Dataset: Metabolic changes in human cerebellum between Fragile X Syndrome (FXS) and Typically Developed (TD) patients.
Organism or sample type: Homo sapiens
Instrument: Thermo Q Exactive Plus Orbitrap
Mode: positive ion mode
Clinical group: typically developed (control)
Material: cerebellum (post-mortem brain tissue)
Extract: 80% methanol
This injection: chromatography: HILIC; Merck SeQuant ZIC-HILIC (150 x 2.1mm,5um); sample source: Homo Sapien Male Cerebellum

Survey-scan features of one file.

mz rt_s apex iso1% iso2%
144.982 8 1.1e6 - -
146.980 8 4.8e5 - -
118.086 9 7.1e5 - -
100.112 16 5.7e5 - -
115.123 18 1.3e6 - -
171.113 19 1.4e6 - -
74.097 21 6.3e6 0 -
92.037 22 4.0e5 - -
88.076 24 4.7e6 - -
90.092 24 5.0e5 - -
118.086 27 6.3e5 - -
144.982 28 7.7e5 - -
74.097 33 6.5e6 - -
92.037 38 4.4e5 - -
95.061 38 3.8e5 - -
171.113 40 1.3e6 - -
144.982 43 1.4e6 - -
146.980 43 5.9e5 - -
131.162 44 6.8e5 4 -
111.092 50 7.5e5 - -
90.092 52 5.4e5 - -
95.061 52 3.9e5 - -
92.037 53 3.8e5 - -
88.076 54 5.1e6 - -
131.162 54 5.3e5 - -
144.982 57 1.3e6 - -
146.980 57 6.6e5 - -
118.086 57 6.0e5 - -
74.097 60 6.1e6 - -
95.061 65 3.6e5 - -
118.086 66 5.3e5 - -
118.086 72 5.9e5 - -
88.076 75 4.9e6 - -
171.149 75 2.8e6 - -
92.037 75 3.9e5 - -
104.071 75 3.6e5 - -
74.097 76 6.0e6 - -
115.123 76 1.1e6 - -
111.092 76 7.0e5 - -
90.092 76 4.9e5 - -
88.076 79 4.6e6 - -
118.086 85 5.7e5 - -
171.113 90 1.3e6 - -
104.071 90 3.8e5 - -
92.037 94 4.4e5 - -
130.159 101 1.8e6 - -
111.092 101 6.9e5 - -
115.123 103 1.1e6 - -
88.076 106 4.9e6 5 -
74.097 107 6.3e6 - -
100.112 107 5.4e5 - -
130.159 110 1.7e6 - -
171.113 110 1.3e6 - -
118.086 110 5.8e5 - -
532.355 112 1.3e6 36 6
836.543 112 6.7e5 52 19
790.559 113 9.0e5 42 18
708.512 114 1.6e6 51 13
663.453 114 7.0e5 - -
680.480 114 5.7e5 46 11
393.286 119 6.9e6 22 3
421.317 119 2.7e6 24 3
376.259 119 2.0e6 21 4
449.348 119 5.3e5 27 -
760.585 120 1.4e6 46 15
144.982 122 7.0e5 - -
570.282 123 6.9e5 31 -
734.569 123 5.7e5 49 14
526.314 125 8.5e5 32 5
731.606 125 8.3e5 50 11
524.298 125 6.7e5 27 12
563.228 126 2.3e6 29 5
183.078 126 6.3e5 - -
583.324 126 5.8e5 30 7
601.335 126 4.4e5 32 -
158.154 126 4.1e5 8 -
535.197 126 3.7e5 26 -
482.324 128 3.6e5 24 -
522.355 131 9.8e5 30 -
524.371 131 5.7e5 32 -
496.340 132 3.5e6 26 5
244.191 138 6.2e5 - -
226.180 138 5.3e5 14 -
74.097 139 5.7e6 - -
279.170 139 7.5e5 16 -
388.254 139 6.6e5 18 -
92.037 139 4.1e5 - -
146.980 141 5.3e5 - -
245.186 142 7.1e6 12 -
344.228 142 9.4e5 15 7
300.202 144 1.0e6 12 34
283.175 144 5.3e5 - -
216.069 144 4.6e5 - -
231.170 145 2.7e7 12 1
265.154 145 2.7e6 16 -
366.139 145 1.6e6 17 3
446.259 145 1.6e6 18 -
239.149 145 1.3e6 9 -
263.142 145 9.4e5 11 -
490.286 145 8.8e5 22 -
919.492 145 6.8e5 89 -
275.160 145 6.0e5 - -
639.190 145 4.2e5 - -
86.097 145 4.2e5 - -
534.312 145 4.2e5 - -
256.175 145 4.2e5 - -
318.181 145 3.7e5 - -
657.235 147 2.9e6 25 8
402.233 147 1.9e6 18 -
171.113 147 1.9e6 - -
229.155 147 1.7e6 11 13
274.092 147 1.4e6 12 -
358.207 147 1.1e6 14 5
292.103 147 1.0e6 12 -
249.127 147 8.4e5 11 -
304.056 147 5.0e5 - -
217.155 148 1.8e6 10 -
185.128 148 9.6e5 10 -
195.123 148 5.8e5 8 -
104.071 148 5.6e5 - -
171.113 151 1.7e6 - -
95.061 153 4.2e5 7 -
74.097 155 5.7e6 - -
114.092 155 7.6e5 6 -
113.108 157 4.5e6 - -
100.112 158 5.2e5 - -
152.071 161 4.6e5 8 -
118.086 163 4.8e5 - -
88.076 166 4.9e6 - -
118.086 167 4.8e5 - -
100.076 169 1.6e6 5 -
74.097 174 5.7e6 - -
144.982 174 1.6e6 - -
146.980 174 7.4e5 - -
100.112 174 5.1e5 - -
143.082 179 5.2e5 - -
74.097 180 6.3e6 5 -
100.112 182 5.3e5 - -
95.061 188 3.8e5 - -
74.097 189 5.9e6 5 -
88.076 189 4.8e6 - -
265.118 189 4.4e6 15 1
171.149 189 2.9e6 - -
144.982 189 1.2e6 - -
310.176 189 9.0e5 18 -
202.180 189 6.2e5 13 -
100.112 189 5.2e5 - -
192.069 189 5.0e5 9 -
146.980 189 5.0e5 - -
171.113 191 1.3e6 - -
123.055 192 5.0e7 7 -
124.052 192 3.6e5 - -
100.112 193 5.7e5 - -
88.076 199 4.8e6 - -
203.139 201 4.3e6 10 -
153.066 201 8.9e5 7 -
74.097 202 5.9e6 - -
144.982 202 9.9e5 - -
148.043 202 6.9e5 6 -
146.980 202 4.6e5 - -
95.061 202 3.6e5 - -
223.108 207 1.1e6 - -
246.170 207 6.3e5 - -
157.170 212 4.5e5 - -
128.082 212 4.0e5 6 -
74.097 217 5.4e6 - -
233.149 217 2.3e6 - -
100.112 217 5.4e5 - -
170.081 226 7.2e5 9 -
74.097 227 5.7e6 - -
144.982 227 1.2e6 4 43
142.086 229 3.7e5 9 -
100.112 230 5.4e5 - -
74.097 232 5.8e6 - -
271.074 232 7.9e5 12 5
229.155 239 4.9e6 12 1
171.113 242 1.2e6 - -
116.071 242 3.8e5 - -
247.144 243 5.4e5 14 -
232.154 245 2.3e6 12 -
86.097 246 4.4e5 6 -
189.123 251 8.9e6 9 1
88.076 251 4.6e6 - -
171.149 251 2.9e6 - -
269.161 251 1.3e6 14 -
144.982 251 7.8e5 - -
146.980 251 3.6e5 - -
268.104 252 1.1e6 12 -
72.081 252 7.8e5 - -
170.081 252 6.3e5 - -
251.077 253 5.3e5 14 -
137.046 253 4.4e5 - -
72.081 256 7.9e5 - -
257.113 258 6.1e6 12 1
219.134 259 6.3e6 10 1
171.113 259 1.3e6 - -
118.086 259 4.6e5 - -
191.048 261 9.8e5 8 4
260.160 264 4.1e6 11 1
171.113 264 1.3e6 - -
